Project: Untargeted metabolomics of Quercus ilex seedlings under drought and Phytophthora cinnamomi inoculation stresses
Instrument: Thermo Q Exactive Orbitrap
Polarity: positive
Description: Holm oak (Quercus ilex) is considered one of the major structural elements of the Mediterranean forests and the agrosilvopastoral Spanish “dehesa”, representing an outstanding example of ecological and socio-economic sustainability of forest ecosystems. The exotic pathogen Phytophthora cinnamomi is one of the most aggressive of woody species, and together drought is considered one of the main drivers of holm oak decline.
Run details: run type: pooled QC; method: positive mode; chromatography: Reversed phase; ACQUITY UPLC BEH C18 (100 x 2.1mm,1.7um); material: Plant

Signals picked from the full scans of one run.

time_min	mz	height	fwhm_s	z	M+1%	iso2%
6.20	199.0962	2.8e6	3	-	-	-
6.20	579.2019	2.6e6	2	-	-	-
6.20	283.0484	2.4e6	3	-	-	-
6.20	397.2190	2.1e6	4	-	-	-
6.20	471.2190	2.1e6	10	1	26	-
6.20	260.1851	2.0e6	3	-	-	-
6.20	177.1634	2.0e6	4	-	-	-
6.20	477.2108	2.0e6	7	1	34	-
6.20	473.1985	1.9e6	5	-	-	-
6.20	213.1844	1.8e6	4	-	-	-
6.20	291.0983	1.7e6	4	2	30	-
6.20	153.0907	1.7e6	6	-	-	-
6.20	195.1740	1.1e6	4	-	-	-
6.20	315.1586	1.1e6	3	-	-	-
6.20	284.0336	1.0e6	6	-	-	-
6.20	563.3390	9.2e5	6	-	-	-
6.20	283.1534	8.9e5	11	-	-	-
6.22	211.0935	4.7e6	4	-	-	-
6.22	503.2087	2.8e6	4	-	-	-
6.22	325.1276	1.5e6	6	-	-	-
6.22	220.1303	1.5e6	3	-	-	-
6.22	198.1485	1.1e6	4	-	-	-
6.22	209.1142	1.0e6	3	-	-	-
6.23	563.2087	6.6e6	3	-	-	-
6.23	463.3244	6.4e6	3	1	25	-
6.23	165.0907	5.4e6	4	-	-	-
6.23	247.1299	4.4e6	4	1	14	-
6.23	441.3426	3.7e6	3	-	-	-
6.23	241.1429	2.5e6	4	-	-	-
6.23	131.0488	2.3e6	10	-	-	-
6.23	461.1981	1.9e6	4	-	-	-
6.23	217.1430	1.8e6	4	-	-	-
6.23	699.2824	1.2e6	3	-	-	-
6.23	377.1587	1.1e6	3	-	-	-
6.23	263.1248	1.0e6	3	-	-	-
6.23	187.1325	1.0e6	8	-	-	-
6.23	799.2767	8.9e5	5	-	-	-
6.24	517.2245	4.0e6	5	-	-	-
6.24	399.2709	3.9e6	6	1	19	-
6.24	249.1455	2.6e6	5	-	-	-
6.24	227.1636	2.5e6	5	-	-	-
6.24	155.1063	2.5e6	4	-	-	-
6.24	407.7916	2.2e6	3	-	-	-
6.24	189.1269	1.8e6	6	-	-	-
6.24	505.2036	1.5e6	3	-	-	-
6.24	378.2477	1.3e6	3	-	-	-
6.24	113.0594	1.2e6	5	-	-	-
6.26	211.1688	6.4e6	5	1	15	-
6.26	165.1270	5.9e6	3	-	-	-
6.26	396.8007	5.8e6	3	2	47	-
6.26	350.2166	4.9e6	5	1	16	-
6.26	333.1902	4.7e6	4	1	15	-
6.26	475.2140	4.6e6	4	1	22	-
6.26	171.1375	3.5e6	8	-	-	-
6.26	356.2535	3.3e6	3	-	-	-
6.26	404.2270	3.1e6	3	-	-	-
6.26	495.2422	1.9e6	5	-	-	-
6.26	449.1067	1.9e6	5	-	-	-
6.26	465.2321	1.9e6	5	1	22	-
6.26	223.1325	1.9e6	4	-	-	-
6.26	575.2664	1.3e6	3	-	-	-
6.26	325.1617	1.2e6	3	-	-	-
6.26	417.1420	1.0e6	5	-	-	-
6.26	179.1426	9.5e5	4	-	-	-
6.26	421.1460	9.2e5	5	-	-	-
6.27	453.2320	2.3e6	4	-	-	-
6.27	769.2658	1.7e6	4	1	42	-
6.27	313.1638	1.1e6	7	-	-	-
6.27	205.1220	1.0e6	4	-	-	-
6.28	93.0696	5.6e6	3	1	12	-
6.28	269.0691	5.6e6	5	-	-	-
6.28	125.0595	2.9e6	5	-	-	-
6.28	109.0646	2.8e6	5	-	-	-
6.28	199.1325	1.7e6	4	-	-	-
6.28	216.1954	1.6e6	5	-	-	-
6.28	152.1430	1.4e6	4	-	-	-
6.28	302.0805	1.1e6	4	-	-	-
6.28	287.1160	1.0e6	3	-	-	-
6.28	387.1429	8.9e5	9	-	-	-
6.29	75.5002	6.9e6	3	-	-	-
6.29	75.4990	6.0e6	4	-	-	-
6.29	77.9412	5.4e6	3	-	-	-
6.29	368.2186	4.8e6	4	2	40	-
6.29	366.7142	4.4e6	4	2	72	-
6.29	382.7278	2.8e6	4	2	40	-
6.29	105.0696	2.6e6	5	-	-	-
6.29	85.0636	2.6e6	5	-	-	-
6.29	340.7825	2.4e6	3	-	-	-
6.29	698.9849	2.3e6	3	-	-	-
6.29	114.0912	2.2e6	3	-	-	-
6.29	717.4658	2.1e6	4	1	49	-
6.29	458.7694	1.9e6	3	-	-	-
6.29	78.0528	1.8e6	5	-	-	-
6.29	131.0853	1.3e6	6	-	-	-
6.29	369.7178	1.2e6	2	-	-	-
6.29	79.0539	9.9e5	4	-	-	-
6.31	255.0899	5.8e6	5	1	17	-
6.31	696.5371	5.8e6	5	1	37	9
6.31	77.9427	5.6e6	4	-	-	-
6.31	77.9414	5.2e6	5	-	-	-
6.31	419.1694	4.9e6	4	1	22	-
6.31	724.5685	3.4e6	5	1	44	-
6.31	211.1299	2.1e6	4	-	-	-
6.31	78.0541	1.9e6	4	-	-	-
6.31	75.6103	1.9e6	3	-	-	-
6.31	287.2364	1.5e6	5	-	-	-
6.31	369.2160	1.3e6	5	-	-	-
6.31	91.0539	1.2e6	5	-	-	-
6.31	205.0857	9.6e5	6	-	-	-
6.32	253.1429	6.0e6	4	1	15	-
6.32	271.1535	3.6e6	3	-	-	-
6.32	441.1509	3.6e6	3	-	-	-
6.32	306.1907	3.4e6	3	-	-	-
6.32	167.1427	3.4e6	4	-	-	-
6.32	170.1536	3.1e6	5	-	-	-
6.32	265.1066	3.0e6	5	-	-	-
6.32	95.0853	2.0e6	6	-	-	-
6.32	235.1325	1.9e6	3	-	-	-
6.32	239.1638	1.1e6	4	-	-	-
6.32	217.1219	9.7e5	4	-	-	-
6.32	239.1124	9.1e5	5	-	-	-
6.33	491.1175	3.5e6	4	-	-	-
6.33	97.0646	2.5e6	4	-	-	-
6.33	287.0545	1.2e6	5	-	-	-
6.35	191.1426	4.8e6	5	-	-	-
6.35	669.2721	2.4e6	4	-	-	-
6.35	371.1479	2.2e6	9	-	-	-
6.35	513.0993	1.7e6	3	-	-	-
6.35	521.1986	1.3e6	7	-	-	-
6.35	371.2056	1.0e6	5	-	-	-
6.35	657.2506	1.0e6	3	-	-	-
6.36	447.1828	3.5e6	5	1	20	-
6.36	202.1434	3.2e6	3	-	-	-
6.36	247.1299	2.9e6	4	-	-	-
6.36	129.0543	2.6e6	18	-	-	-
6.36	413.2138	2.6e6	4	-	-	-
6.36	241.1429	2.2e6	4	-	-	-
6.36	123.0801	1.7e6	10	-	-	-
6.36	467.2480	1.0e6	5	-	-	-
6.36	409.1847	9.9e5	3	-	-	-
6.36	242.1745	9.2e5	3	-	-	-
6.36	411.1405	9.2e5	4	-	-	-
6.37	211.1688	7.3e6	4	1	14	-
6.37	399.2709	7.0e6	4	1	23	-
6.37	471.2191	4.7e6	5	1	22	-
6.37	389.1587	3.8e6	5	1	22	-
6.37	595.2349	3.6e6	3	1	27	-
6.37	323.2575	2.8e6	3	1	23	-
6.37	515.2453	2.3e6	4	1	27	-
6.37	731.5028	2.1e6	3	-	-	-
6.37	429.1511	1.5e6	3	-	-	-
6.37	339.2511	1.4e6	3	2	47	-
6.37	567.2037	1.4e6	3	-	-	-
6.37	407.1692	1.3e6	4	-	-	-
6.37	511.1781	1.3e6	3	-	-	-
6.37	385.1825	1.2e6	3	-	-	-
6.37	625.2455	1.1e6	5	-	-	-
6.37	529.2611	9.4e5	3	-	-	-
6.37	590.2794	8.5e5	3	-	-	-
6.39	251.1612	6.4e6	4	1	15	-
6.39	489.2298	4.2e6	4	1	22	-
6.39	473.1985	3.8e6	3	-	-	-
6.39	511.1413	2.9e6	4	-	-	-
6.39	509.1621	2.5e6	3	-	-	-
6.39	145.0856	2.4e6	4	-	-	-
6.39	209.1148	2.1e6	4	-	-	-
6.39	335.1330	2.1e6	4	-	-	-
6.39	267.1561	1.9e6	4	-	-	-
6.39	183.1377	1.6e6	4	-	-	-
6.39	349.1486	1.3e6	4	-	-	-
6.39	341.1376	1.3e6	5	-	-	-
6.39	506.1863	1.3e6	3	-	-	-
6.39	274.2371	1.1e6	3	-	-	-
6.39	191.0910	1.1e6	4	-	-	-
6.40	639.2398	3.7e6	2	1	30	-
6.40	211.1299	2.7e6	4	-	-	-
6.40	597.2126	1.6e6	3	-	-	-
6.40	523.1777	1.6e6	4	1	28	-
6.40	357.1876	1.0e6	3	-	-	-
6.42	247.0936	8.2e6	3	1	14	-
6.42	229.0855	4.5e6	4	-	-	-
6.42	509.2583	3.1e6	4	1	26	-
6.42	415.1721	2.0e6	2	-	-	-
6.42	526.2848	1.4e6	4	-	-	-
6.42	563.2453	1.2e6	3	-	-	-
6.42	234.2059	1.2e6	3	-	-	-
6.42	274.1062	9.7e5	4	-	-	-
6.42	85.0645	9.3e5	5	-	-	-
6.43	529.8809	5.3e6	4	2	64	-
6.43	518.8899	4.4e6	3	2	62	-
6.43	351.2247	2.9e6	3	-	-	-
6.43	329.2428	2.7e6	3	-	-	-
6.43	397.2190	2.5e6	4	1	24	-
6.43	185.1170	2.1e6	4	-	-	-
6.43	195.1740	1.7e6	4	-	-	-
6.43	213.1844	1.5e6	3	-	-	-
6.43	111.0802	1.4e6	4	-	-	-
6.44	427.1931	4.2e6	7	1	22	-
6.44	611.1385	2.8e6	4	1	36	-
6.44	502.2273	1.8e6	3	-	-	-
6.44	633.1203	1.5e6	3	1	33	-
6.44	346.2624	9.1e5	3	-	-	-
6.46	172.1328	7.6e6	3	-	-	-
6.46	609.2295	6.6e6	4	1	35	-
6.46	227.1637	6.2e6	4	1	16	-
6.46	359.1482	6.2e6	3	1	19	-
6.46	453.3426	4.6e6	3	2	49	-
6.46	491.1175	4.2e6	3	-	-	-
6.46	244.1903	3.3e6	3	-	-	-
6.46	186.1485	3.2e6	3	-	-	-
6.46	361.1639	3.1e6	3	1	20	-
6.46	272.2215	2.8e6	3	-	-	-
6.46	491.1879	2.7e6	5	1	27	-
6.46	513.0994	2.6e6	3	-	-	-
6.46	187.1325	2.4e6	6	-	-	-
6.46	464.3336	2.4e6	3	2	51	-
6.46	263.2324	1.6e6	3	-	-	-
6.46	406.2427	1.5e6	3	-	-	-
6.46	371.2056	1.3e6	4	-	-	-
6.46	153.0907	1.0e6	5	-	-	-
6.47	529.2037	5.2e6	4	1	27	-
6.47	537.1931	4.9e6	6	1	30	-
6.47	371.1669	4.5e6	6	1	17	-
6.47	503.2455	2.4e6	5	1	25	-
6.47	399.1407	1.9e6	4	-	-	-
6.47	327.1584	1.9e6	3	-	-	-
6.47	377.1588	1.8e6	3	-	-	-
6.47	545.2196	1.6e6	3	-	-	-
6.47	457.2037	1.6e6	5	1	22	-
6.47	345.1690	1.5e6	3	-	-	-
6.47	521.1621	1.4e6	3	-	-	-
6.47	524.2482	1.2e6	3	-	-	-
6.47	575.2664	1.2e6	4	-	-	-
6.48	109.1010	7.9e6	4	-	-	-
6.48	155.1063	7.4e6	4	1	10	-
6.48	183.1012	6.4e6	4	1	11	-
6.48	137.0958	3.8e6	4	-	-	-
6.48	393.1875	3.5e6	4	1	18	-
6.48	567.2404	2.8e6	4	-	-	-
6.48	287.1249	2.6e6	3	-	-	-
6.48	197.1170	2.4e6	4	-	-	-
6.48	215.1275	1.9e6	3	-	-	-
6.48	218.1383	1.6e6	3	-	-	-
6.48	377.2890	1.3e6	7	-	-	-
6.48	331.1744	1.2e6	4	-	-	-
6.48	366.2116	1.1e6	6	-	-	-
6.50	267.1198	8.7e6	3	1	13	-
6.50	355.1720	6.9e6	7	-	-	-
6.50	399.2709	6.8e6	7	1	21	-
6.50	227.1273	5.1e6	3	1	13	-
6.50	177.1634	2.6e6	4	-	-	-
6.50	137.1322	2.4e6	9	1	11	-
6.50	241.2031	2.0e6	3	-	-	-
6.50	173.1321	1.0e6	8	-	-	-
6.50	245.1379	1.0e6	3	-	-	-
6.50	241.1429	9.5e5	9	-	-	-
6.51	487.2140	7.2e6	5	1	26	-
6.51	155.1427	2.7e6	5	-	-	-
6.51	195.1351	2.5e6	4	-	-	-
6.51	399.1983	1.5e6	3	-	-	-
6.51	453.1722	1.5e6	7	-	-	-
6.51	563.3393	8.9e5	6	-	-	-
6.52	203.1791	4.4e6	3	-	-	-
6.52	519.2191	3.8e6	3	-	-	-
6.52	555.2765	3.4e6	3	1	29	-
6.52	239.2000	2.4e6	3	-	-	-
6.52	613.2457	1.8e6	3	-	-	-
6.52	221.1895	1.7e6	3	-	-	-
6.52	571.2349	1.4e6	3	-	-	-
6.52	597.2299	9.8e5	5	-	-	-
6.52	423.2343	9.4e5	3	-	-	-
6.54	401.2866	4.5e6	8	1	21	-
6.54	125.9860	3.4e6	38	-	-	-
6.54	509.1985	1.3e6	3	-	-	-
6.54	371.2056	1.0e6	4	-	-	-
6.55	207.1376	5.9e6	4	-	-	-
6.55	455.1893	5.7e6	3	1	21	-
6.55	335.1330	3.8e6	3	-	-	-
6.55	145.0856	3.4e6	3	-	-	-
6.55	531.2191	3.1e6	3	1	29	-
6.55	229.1194	3.0e6	3	-	-	-
6.55	349.1486	2.6e6	4	-	-	-
6.55	609.2294	2.4e6	2	-	-	-
6.55	256.0774	2.3e6	3	-	-	-
6.55	511.1566	1.6e6	2	-	-	-
6.55	441.2086	1.5e6	10	-	-	-
6.55	526.2634	1.5e6	3	-	-	-
6.55	191.0909	1.4e6	4	-	-	-
6.55	459.2195	1.2e6	4	-	-	-
6.55	249.1095	1.1e6	2	-	-	-
6.55	559.2350	1.1e6	4	-	-	-
6.55	473.2005	9.5e5	3	-	-	-
6.55	529.2247	9.2e5	2	-	-	-
6.55	441.1723	8.9e5	3	-	-	-
6.56	271.0847	3.3e6	6	-	-	-
6.56	147.0437	3.1e6	6	1	10	-
6.56	467.2481	2.7e6	5	1	24	-
6.56	333.1903	2.3e6	4	-	-	-
6.56	254.2110	1.7e6	3	-	-	-
6.56	277.7170	1.1e6	3	-	-	-
6.56	667.2345	1.0e6	2	-	-	-
6.56	327.1430	9.8e5	5	-	-	-
6.56	547.2135	8.5e5	4	-	-	-
6.58	201.1482	8.8e6	3	1	11	-
6.58	165.1271	7.7e6	4	-	-	-
6.58	151.1114	6.8e6	5	1	10	-
6.58	109.0645	2.4e6	4	-	-	-
6.58	125.0958	2.3e6	4	-	-	-
6.58	183.1376	2.1e6	4	-	-	-
6.58	361.2940	1.5e6	5	-	-	-
6.58	345.1532	1.4e6	4	-	-	-
6.58	401.1579	1.2e6	6	-	-	-
6.58	419.1699	9.3e5	6	-	-	-
6.59	424.7606	5.5e6	4	2	38	-
6.59	809.6209	5.0e6	4	1	61	-
6.59	423.2558	4.4e6	4	1	37	-
6.59	423.7588	4.0e6	4	2	41	-
6.59	439.2684	3.7e6	4	2	51	-
6.59	88.0635	3.6e6	3	-	-	-
6.59	90.5076	3.3e6	4	-	-	-
6.59	88.0651	3.1e6	3	-	-	-
6.59	99.1990	3.0e6	4	-	-	-
6.59	425.7587	2.4e6	4	-	-	-
6.59	419.3290	2.4e6	4	2	71	-
6.59	427.7570	1.6e6	4	2	61	-
6.59	90.6173	1.6e6	5	-	-	-
6.59	90.6191	1.5e6	4	-	-	-
6.59	575.4313	1.4e6	4	2	103	-
6.59	830.5497	1.4e6	4	-	-	-
6.59	88.1750	1.3e6	3	-	-	-
6.59	99.3243	1.2e6	4	-	-	-
6.59	430.3215	1.1e6	5	2	69	-
6.59	215.1275	1.1e6	5	-	-	-
6.59	449.7664	1.0e6	5	-	-	-
6.59	417.7696	9.7e5	4	-	-	-
6.60	90.5058	3.7e6	4	-	-	-
6.60	837.6523	2.0e6	5	1	57	-
6.60	309.0963	1.3e6	6	-	-	-
6.60	428.7557	1.1e6	4	-	-	-
6.60	472.2448	1.0e6	4	-	-	-
6.60	876.5459	8.6e5	3	-	-	-
6.62	523.2740	4.0e6	3	1	25	-
6.62	510.3862	1.3e6	3	-	-	-
6.62	281.1141	9.3e5	2	-	-	-
6.62	540.3010	9.1e5	3	-	-	-
6.62	340.2591	8.9e5	3	-	-	-
6.63	247.1300	5.0e6	3	-	-	-
6.63	545.2559	4.9e6	7	1	29	-
6.63	250.0775	3.7e6	7	2	27	-
6.63	225.1481	3.5e6	4	1	15	-
6.63	417.1534	1.4e6	5	-	-	-
6.63	242.1746	1.4e6	3	-	-	-
6.63	469.3375	1.4e6	3	-	-	-
6.64	179.1426	5.3e6	6	-	-	-
6.64	359.1481	2.9e6	4	-	-	-
6.64	193.0856	2.7e6	6	1	13	-
6.64	609.2296	2.6e6	3	-	-	-
6.64	395.7929	2.2e6	6	2	46	-
6.64	389.1588	1.9e6	4	-	-	-
6.64	333.1902	1.9e6	4	-	-	-
6.64	491.3195	1.6e6	3	-	-	-
6.64	361.1638	1.6e6	5	-	-	-
6.64	350.2167	1.5e6	4	-	-	-
6.64	844.5867	1.4e6	3	1	45	-
6.64	244.1903	1.3e6	6	-	-	-
6.64	153.0907	1.2e6	4	-	-	-
6.64	637.2243	1.0e6	3	-	-	-
6.64	452.1905	9.8e5	3	-	-	-
6.66	249.1456	9.0e6	6	1	14	-
6.66	487.2141	4.6e6	5	1	23	-
6.66	561.2297	3.3e6	4	1	30	-
6.66	137.1322	3.2e6	4	-	-	-
6.66	167.0699	2.7e6	5	-	-	-
6.66	171.1375	2.2e6	4	-	-	-
6.66	455.1879	2.1e6	11	1	26	-
6.66	195.1350	1.7e6	6	-	-	-
6.66	272.2215	1.4e6	2	-	-	-
6.66	535.2508	1.4e6	3	-	-	-
6.66	529.1669	1.4e6	3	-	-	-
6.67	399.2710	5.7e6	4	1	20	-
6.67	611.2453	4.6e6	3	1	35	-
6.67	251.1612	3.7e6	4	-	-	-
6.67	441.2086	2.0e6	6	1	22	-
6.67	525.1933	1.1e6	5	-	-	-
6.67	371.1480	1.0e6	9	-	-	-
6.67	238.1408	1.0e6	3	-	-	-
6.68	607.2139	2.6e6	4	-	-	-
6.68	129.0543	2.2e6	7	-	-	-
6.68	265.1405	2.1e6	4	-	-	-
6.68	387.1430	9.1e5	6	-	-	-
6.68	243.1586	8.8e5	3	-	-	-
6.70	439.2809	9.2e6	4	1	28	-
6.70	122.0723	4.9e6	4	-	-	-
6.70	397.1831	2.6e6	5	-	-	-
6.70	117.0696	2.4e6	4	-	-	-
6.70	247.1090	2.2e6	4	-	-	-
6.70	107.0489	2.0e6	4	-	-	-
6.70	391.1355	2.0e6	3	-	-	-
6.70	237.1844	1.6e6	4	-	-	-
6.70	309.1541	1.6e6	3	-	-	-
